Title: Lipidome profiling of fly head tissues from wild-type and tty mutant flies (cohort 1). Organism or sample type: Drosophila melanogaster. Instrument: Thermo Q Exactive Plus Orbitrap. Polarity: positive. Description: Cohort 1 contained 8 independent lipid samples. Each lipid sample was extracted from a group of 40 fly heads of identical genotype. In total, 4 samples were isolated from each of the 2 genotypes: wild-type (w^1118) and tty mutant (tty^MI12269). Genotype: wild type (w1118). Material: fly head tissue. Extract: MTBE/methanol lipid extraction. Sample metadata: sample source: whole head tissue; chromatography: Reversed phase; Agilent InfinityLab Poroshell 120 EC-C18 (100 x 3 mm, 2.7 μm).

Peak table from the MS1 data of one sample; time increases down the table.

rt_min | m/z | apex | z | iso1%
8.18 | 417.246 | 7.5e4 | - | -
8.20 | 431.262 | 4.7e5 | 1 | 14
8.20 | 634.416 | 3.7e5 | 1 | 35
8.20 | 371.198 | 9.0e4 | - | -
8.20 | 680.425 | 6.7e4 | - | -
8.20 | 377.197 | 6.5e4 | - | -
8.20 | 616.463 | 5.4e4 | - | -
8.21 | 350.173 | 4.2e5 | 1 | 20
8.21 | 709.492 | 2.9e5 | - | -
8.21 | 355.215 | 1.3e5 | - | -
8.21 | 572.437 | 6.6e4 | 1 | 35
8.21 | 469.393 | 5.9e4 | - | -
8.21 | 416.243 | 2.5e5 | - | -
8.21 | 548.346 | 1.4e5 | 1 | 30
8.21 | 591.393 | 1.1e5 | 1 | 23
8.21 | 471.270 | 5.7e4 | - | -
8.22 | 417.271 | 6.3e4 | - | -
8.23 | 460.294 | 4.6e5 | - | -
8.23 | 504.320 | 3.1e5 | 1 | 27
8.23 | 319.284 | 1.4e5 | - | -
8.23 | 553.277 | 1.2e5 | 1 | 34
8.23 | 710.495 | 7.6e4 | - | -
8.24 | 468.389 | 2.1e5 | - | -
8.24 | 424.363 | 2.0e5 | - | -
8.24 | 352.170 | 1.4e5 | - | -
8.24 | 330.319 | 1.3e5 | - | -
8.24 | 335.165 | 1.3e5 | - | -
8.24 | 592.373 | 1.1e5 | 1 | 37
8.26 | 465.249 | 5.9e4 | - | -
8.27 | 590.390 | 3.5e5 | - | -
8.27 | 416.267 | 3.2e5 | - | -
8.27 | 461.297 | 9.5e4 | 1 | 16
8.27 | 542.249 | 7.4e4 | 1 | 28
8.27 | 368.316 | 5.1e4 | - | -
8.27 | 425.367 | 4.9e4 | - | -
8.27 | 336.311 | 3.3e5 | 1 | 21
8.27 | 546.364 | 3.0e5 | 1 | 31
8.27 | 335.279 | 2.4e5 | - | -
8.27 | 380.337 | 2.0e5 | 1 | 27
8.27 | 330.210 | 1.9e5 | 1 | 22
8.27 | 496.267 | 9.5e4 | - | -
8.27 | 421.223 | 8.9e4 | - | -
8.27 | 363.310 | 7.6e4 | - | -
8.29 | 357.147 | 1.1e5 | - | -
8.29 | 311.305 | 5.4e4 | - | -
8.29 | 467.302 | 5.3e4 | - | -
8.30 | 440.268 | 7.9e4 | - | -
8.31 | 325.274 | 5.1e4 | - | -
8.32 | 301.177 | 1.8e5 | - | -
8.32 | 378.357 | 1.2e5 | - | -
8.33 | 621.440 | 3.6e5 | - | -
8.33 | 528.411 | 8.4e4 | 1 | 32
8.34 | 422.326 | 2.8e5 | - | -
8.34 | 339.172 | 5.9e4 | - | -
8.34 | 317.151 | 5.8e4 | - | -
8.36 | 465.261 | 9.7e4 | 1 | 38
8.36 | 614.330 | 8.9e4 | - | -
8.36 | 341.094 | 5.9e4 | - | -
8.37 | 484.384 | 1.4e5 | 1 | 30
8.37 | 423.330 | 1.1e5 | - | -
8.37 | 315.195 | 1.1e5 | - | -
8.38 | 483.272 | 1.6e5 | 1 | 33
8.38 | 622.443 | 7.9e4 | - | -
8.38 | 503.341 | 7.2e4 | - | -
8.39 | 313.234 | 1.4e5 | - | -
8.40 | 337.273 | 4.0e5 | - | -
8.40 | 533.206 | 8.5e4 | 1 | 35
8.40 | 463.266 | 5.2e4 | - | -
8.40 | 502.337 | 2.5e5 | - | -
8.40 | 619.285 | 1.7e5 | - | -
8.42 | 511.224 | 3.3e5 | 1 | 38
8.42 | 725.350 | 1.6e5 | - | -
8.42 | 343.169 | 9.0e4 | - | -
8.42 | 302.144 | 6.2e4 | - | -
8.42 | 556.282 | 5.2e4 | 1 | 40
8.43 | 474.281 | 5.1e5 | 1 | 24
8.43 | 458.311 | 2.1e5 | - | -
8.43 | 400.333 | 8.9e4 | - | -
8.44 | 544.359 | 1.2e5 | - | -
8.45 | 440.358 | 2.2e5 | - | -
8.45 | 629.423 | 7.4e4 | - | -
8.45 | 451.335 | 6.1e4 | - | -
8.45 | 339.250 | 5.4e4 | - | -
8.46 | 408.249 | 6.9e4 | - | -
8.46 | 522.249 | 6.5e4 | - | -
8.46 | 302.269 | 1.7e5 | - | -
8.46 | 326.378 | 1.4e5 | 1 | 25
8.46 | 390.238 | 1.1e5 | - | -
8.46 | 558.375 | 9.9e4 | - | -
8.46 | 401.176 | 8.8e4 | - | -
8.46 | 311.222 | 8.4e4 | - | -
8.46 | 444.308 | 5.9e4 | - | -
8.46 | 459.314 | 5.8e4 | - | -
8.47 | 464.349 | 2.6e5 | 1 | 17
8.47 | 598.307 | 1.9e5 | 1 | 20
8.47 | 338.277 | 9.9e4 | - | -
8.47 | 421.299 | 8.2e4 | - | -
8.47 | 534.391 | 6.3e4 | - | -
8.48 | 371.327 | 2.5e5 | - | -
8.48 | 400.181 | 2.0e5 | 1 | 14
